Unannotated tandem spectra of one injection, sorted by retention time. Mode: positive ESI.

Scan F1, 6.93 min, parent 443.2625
strong (>30%): 151.0385 179.0343 221.0439
medium (5-30%): 165.0569 167.0714 169.0505 180.0373 193.0492 195.0663 211.0606 222.0489 223.0578 239.0567 241.0749
weak (<5%): 123.0762 141.0562 147.0463 149.0594 151.0732 152.0389 179.0673 194.0559 267.1346 337.2119

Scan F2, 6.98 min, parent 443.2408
strong (>30%): 443.2417
medium (5-30%): 147.0472 149.0569 151.0374 167.0702 175.0320 179.0345 193.0480 195.0559 211.0591 221.0424 222.0489 229.0705 339.2116
weak (<5%): 93.0564 165.0531 181.0270 185.0604 213.0801 337.1957 441.2473

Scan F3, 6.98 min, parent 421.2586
strong (>30%): 181.0997 199.1124 211.0746 227.1063 245.1194 255.1004
medium (5-30%): 117.0700 129.0677 155.0844 157.0977 159.0790 167.0834 181.0636 182.1025 183.0802 183.1177 185.0930 200.1127 209.0624 209.0962 212.0750 213.0871 228.1121 256.1032 273.1096
weak (<5%): 184.1216 197.0938 210.0967

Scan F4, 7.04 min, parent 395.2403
strong (>30%): 395.2400
medium (5-30%): 107.0798 169.0550 170.0489 184.0726 281.0937 283.1203 301.1397 393.2161

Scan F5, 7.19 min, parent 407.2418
strong (>30%): 184.0732
medium (5-30%): 124.9987 185.0791 237.1136 262.2531 264.2664 295.1246 319.1918 407.2404
weak (<5%): 203.0457 263.2562 300.0810 337.2016 357.1434

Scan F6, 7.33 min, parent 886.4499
strong (>30%): 299.0617 300.0671
medium (5-30%): 103.0756 133.0832 147.0450 177.1133 184.0751 221.1351 281.0489 301.0584 341.3033 627.5315
weak (<5%): 89.0555 104.1067 161.1223 203.1842 235.0910 283.0544 284.0042 323.0969 325.0788

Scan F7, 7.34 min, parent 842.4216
strong (>30%): 299.0627
medium (5-30%): 133.0871 184.0741 185.0725 281.0511 300.0635 301.0611 842.4259
weak (<5%): 147.0443 147.0995 177.1136 282.0524 283.0536

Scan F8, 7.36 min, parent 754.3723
strong (>30%): 184.0738 299.0620
medium (5-30%): 147.0475 177.1120 191.0724 191.1280 281.0528 300.0634 301.0598
weak (<5%): 86.0951 89.0606 101.0607 133.0802 195.0467 300.0246

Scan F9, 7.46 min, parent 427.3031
strong (>30%): 427.3020
medium (5-30%): 184.0766 343.1935 361.2088
weak (<5%): 86.0964 125.0054 133.1014 162.9549 163.0269 170.9962 181.0233 216.9765 227.0470 258.0305 322.1327 341.2393

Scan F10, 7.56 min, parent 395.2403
strong (>30%): 303.1849 395.2404
medium (5-30%): 163.1206 184.0727 285.1711 287.2045 321.1944 393.2261
weak (<5%): 95.0831 149.0272 286.1735 393.1943

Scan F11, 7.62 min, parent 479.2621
strong (>30%): 479.2618
medium (5-30%): 147.0456 167.0736 181.0217 184.0704 197.0766 213.0759 223.0612 225.0492 227.0844 281.0576 299.0615 423.2014 425.2041

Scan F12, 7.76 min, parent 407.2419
strong (>30%): 407.2409
medium (5-30%): 86.0951 184.0724 351.1819
weak (<5%): 107.0756 124.9957 182.9697 185.0772 262.2553 265.2711 277.1005 332.2273 352.1833

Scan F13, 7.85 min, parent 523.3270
strong (>30%): 184.0727 523.3257
medium (5-30%): 104.1071 105.1064 125.0038 409.1781 411.1972 521.3035
weak (<5%): 86.0986 124.1243 184.0386 233.0277 258.1208 313.2643 315.1966 329.1854 382.1058 479.2540

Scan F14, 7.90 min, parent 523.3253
strong (>30%): 184.0740 523.3255
medium (5-30%): 104.1075 409.1823 410.1902 411.2010 521.3080
weak (<5%): 141.0540 151.0728 179.0392 185.0730 189.1416 207.0697 245.2265 263.2431 337.1270 365.1749 412.2023 419.9068 465.2458 467.2590 478.3335

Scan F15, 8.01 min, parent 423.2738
strong (>30%): 423.2719
medium (5-30%): 86.0979 124.9958 132.9966 137.0022 142.9986 163.0143 164.0210 170.9931 174.9908 176.9837 181.0537 183.0006 184.0736 185.0093 189.0078 191.0132 193.0523 194.9993 206.0177 211.0903 225.0412 334.1752 343.1944 345.2144 367.2134 421.2544
weak (<5%): 177.0233

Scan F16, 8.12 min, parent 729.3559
strong (>30%): 184.0741 729.3619
medium (5-30%): 101.0586 147.0506 147.1050 177.1165 506.3564
weak (<5%): 97.1033 121.1038 133.0833 143.1055 185.0758 199.0922 201.1537 213.1123 219.1642 233.1131 249.1787 258.0450 337.2716 339.2904 346.0795 373.2151 373.9233 514.4722 546.3901 626.3975 727.5455

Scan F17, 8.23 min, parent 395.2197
strong (>30%): 173.0125 174.9908 176.9888 177.0082 185.0101 189.0060 191.0035
medium (5-30%): 116.9737 131.0009 142.9997 145.0168 148.9627 157.0161 158.9957 160.9920 162.9890 167.0370 170.9976 181.0510 184.0687 184.9840 187.0062 195.0697 199.0280 203.0242 213.0406 313.1709 331.1779

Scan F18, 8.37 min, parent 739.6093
strong (>30%): 184.0733 381.2998
medium (5-30%): 185.0758 382.3018
weak (<5%): 103.0739 504.3502 597.5011

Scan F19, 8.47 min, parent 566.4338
strong (>30%): 339.2530 340.2571 433.2444
medium (5-30%): 109.0990 166.9870 175.0056 209.0020 223.0971 235.0299 237.1145 241.0212 243.0164 247.1692 249.2549 267.2717 282.2802 283.1776 339.1847 341.3115 361.2064 377.2277 431.2544 434.2484 435.2399 489.2723 507.2981 563.4329 564.4290

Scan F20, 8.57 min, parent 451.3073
strong (>30%): 451.3075
medium (5-30%): 105.0714 119.0856 121.1050 171.1180 184.0724 203.1765 333.2824 339.1823 449.2824

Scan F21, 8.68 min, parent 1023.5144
strong (>30%): 1023.5112
medium (5-30%): 133.0836 147.0467 184.0750 191.0706 235.0975 262.2560 300.0622 518.4935
weak (<5%): 104.1071 117.0678 145.0683 146.9803 167.0610 184.0490 185.0874 190.0964 225.0432 295.0831 305.9770 406.6509 502.3269 613.3428 616.4417 782.5133 842.6024 844.5961

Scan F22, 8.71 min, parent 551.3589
strong (>30%): 551.3583
medium (5-30%): 165.0931 495.2971 549.3389
weak (<5%): 147.1189 166.1001 184.0757 205.1305 243.1156 493.2811 496.3008

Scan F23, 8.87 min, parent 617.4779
strong (>30%): 264.2710 617.4820
medium (5-30%): 126.0579 138.0536 144.0637 168.0697 186.0748 204.0923 252.2739 265.2757 282.2863 287.9435 337.2347 339.2489 340.2605 411.9730 477.9809 540.0109 614.3741 615.3829 615.4725
weak (<5%): 301.2135 338.2399 341.2534 476.0014 521.5325 615.5914

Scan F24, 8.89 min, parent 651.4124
strong (>30%): 651.4096
medium (5-30%): 184.0736 595.3442 649.3912
weak (<5%): 125.0006 185.0740 186.0803 299.0629 465.2223 521.2709 593.3438 596.3472

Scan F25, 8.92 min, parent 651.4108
strong (>30%): 651.4114
medium (5-30%): 184.0745 595.3456 649.3968
weak (<5%): 102.0910 145.1283 147.0452 185.0757 186.0796 203.0234 204.0703 250.0834 255.1163 372.1769 429.1479 503.3482 519.2708 521.2704 539.2996 588.7155 593.3387 594.3489 596.3558

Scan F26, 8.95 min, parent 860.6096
strong (>30%): 184.0749 262.2544 518.4936
medium (5-30%): 89.0613 109.1040 125.0000 145.0678 146.9820 147.0465 191.0761 195.0452 263.1902 263.2567 264.2674 268.0109 280.2691 281.9866 283.9992 285.0041 488.4767 500.4881 519.5042 520.5181 577.5244 603.5425 604.5364 675.5211 860.6184

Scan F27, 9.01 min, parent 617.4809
strong (>30%): 184.0755 337.2350 339.2585 617.4724
medium (5-30%): 125.0051 145.0167 199.0210 264.2675 265.2708 335.2201 338.2411 353.9615 359.0335 369.3405 393.9737 456.0053 477.9792 504.3462 506.3625 539.9067 539.9992

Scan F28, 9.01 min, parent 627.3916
strong (>30%): 627.3859
medium (5-30%): 184.0701 264.2708 624.0417 625.0315 625.3677
weak (<5%): 117.0881 179.0362 571.3267

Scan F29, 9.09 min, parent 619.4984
strong (>30%): 339.2520 477.9926 540.0093 558.0220 619.4999
medium (5-30%): 125.9916 287.9510 289.9426 329.9592 331.9564 337.2346 340.2557 351.9640 353.9584 393.9733 413.9828 415.9784 455.9904 457.9876 475.9969 541.0054 617.4764
weak (<5%): 168.0052 290.9266 333.9468 371.9763 395.9648 602.0187

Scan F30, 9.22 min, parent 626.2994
strong (>30%): 623.0366
medium (5-30%): 478.9948 541.0146 622.9612 624.0364
weak (<5%): 161.1331 184.0720 225.0417 282.2799 309.9644 341.3034 350.9694 393.9806 394.9825 414.9681 478.0004 540.0077 542.0125 559.0336 622.0314

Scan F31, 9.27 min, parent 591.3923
strong (>30%): 588.5584 591.3943
medium (5-30%): 104.1106 166.0929 184.0751 259.2434 295.2234 310.3163 479.2668 535.3265 539.4381 589.4193 589.4554 589.5637

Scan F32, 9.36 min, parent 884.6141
strong (>30%): 884.6095
medium (5-30%): 184.0732 283.0192 284.0010 305.9817 306.9854 341.3136
weak (<5%): 119.0801 133.0824 147.0464 189.0938 191.0813 203.1829 221.1394 225.0491 266.9985 268.0028 281.9814 282.0114 355.0685 359.0218 603.5328 627.5179 627.5491 628.5291 880.4089 882.3676 882.5134

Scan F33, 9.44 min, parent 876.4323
strong (>30%): 184.0736
medium (5-30%): 133.0850 147.0481 177.1118 188.0992 191.0754
weak (<5%): 145.0682 146.9852 148.0481 185.0748 189.0911 195.0442 221.1409 225.0464 268.0028 355.0744 367.9201 657.3732 876.4391

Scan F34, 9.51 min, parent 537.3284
strong (>30%): 253.0436 309.1060 365.1691
medium (5-30%): 147.1175 254.0465 282.2816 283.2860 310.1110 327.1119 363.1725 366.1728 421.2297 499.2711
weak (<5%): 133.0999 177.0167 308.9136

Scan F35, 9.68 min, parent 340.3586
strong (>30%): 340.3599
medium (5-30%): 130.1199 164.0411
weak (<5%): 85.1066 101.0815 102.0956 109.1008 111.0741 144.1260 177.1572 284.2963

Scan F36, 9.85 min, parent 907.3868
strong (>30%): 147.0470 305.9808 907.3881
medium (5-30%): 89.0591 184.0754 189.0986 191.0740 225.0453 233.1218 235.1084 239.0733 282.9841 283.0235 303.9835 306.9822 650.5248 897.3217
weak (<5%): 99.0089 148.0485 293.1742 657.3682

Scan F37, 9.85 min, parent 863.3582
strong (>30%): 863.3504
medium (5-30%): 147.0478 184.0740
weak (<5%): 145.0672 146.0685 177.1090 185.0780 189.0986 191.0745 249.0774 264.2459 268.0134 305.9863 321.9946 355.0674 519.4152 520.5075 701.4095 750.5449

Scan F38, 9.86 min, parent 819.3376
strong (>30%): 184.0748 819.3365
medium (5-30%): 147.0482 185.0696 186.0672
weak (<5%): 146.9803 191.0723

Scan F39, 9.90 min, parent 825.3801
strong (>30%): 147.0479 184.0728 825.3793
medium (5-30%): 133.0846 145.0779 146.9820 148.0462 189.0928 191.0742 195.0498 221.1099 235.1026 261.1352 299.0641 355.0756 359.0292 410.2487 506.3513 509.2702 671.3318 822.3322 823.3378
weak (<5%): 149.0426

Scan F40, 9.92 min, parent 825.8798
strong (>30%): 147.0474 184.0739 825.8870
medium (5-30%): 89.0589 133.0851 145.0682 177.1095 184.0390 185.0882 189.0930 195.0489 221.1390 225.0391 235.1042 237.1052 251.0638 525.2954 569.3025 702.3577

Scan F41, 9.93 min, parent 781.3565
strong (>30%): 184.0732
medium (5-30%): 145.0692 146.9830 147.0493 185.0773 599.5006 781.3497
weak (<5%): 186.0776 189.0950 577.5076 577.5453 578.5228 600.5153 779.5651

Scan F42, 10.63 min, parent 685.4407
strong (>30%): 685.4397
weak (<5%): 293.1476 683.3685

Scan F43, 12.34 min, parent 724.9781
strong (>30%): 701.9618 703.9551
medium (5-30%): 560.9940 582.0191 599.9330 602.0258 681.9515 683.9551 685.9518 701.8734 702.9677 704.9695 711.9575 713.9558 724.9861
weak (<5%): 562.0079 583.0247 619.9385 637.9473 639.9397 663.9451 683.8997 684.9491

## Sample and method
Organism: Homo sapiens
MS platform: maXis
Material: plasma
Project: S aureus infection biomarkers
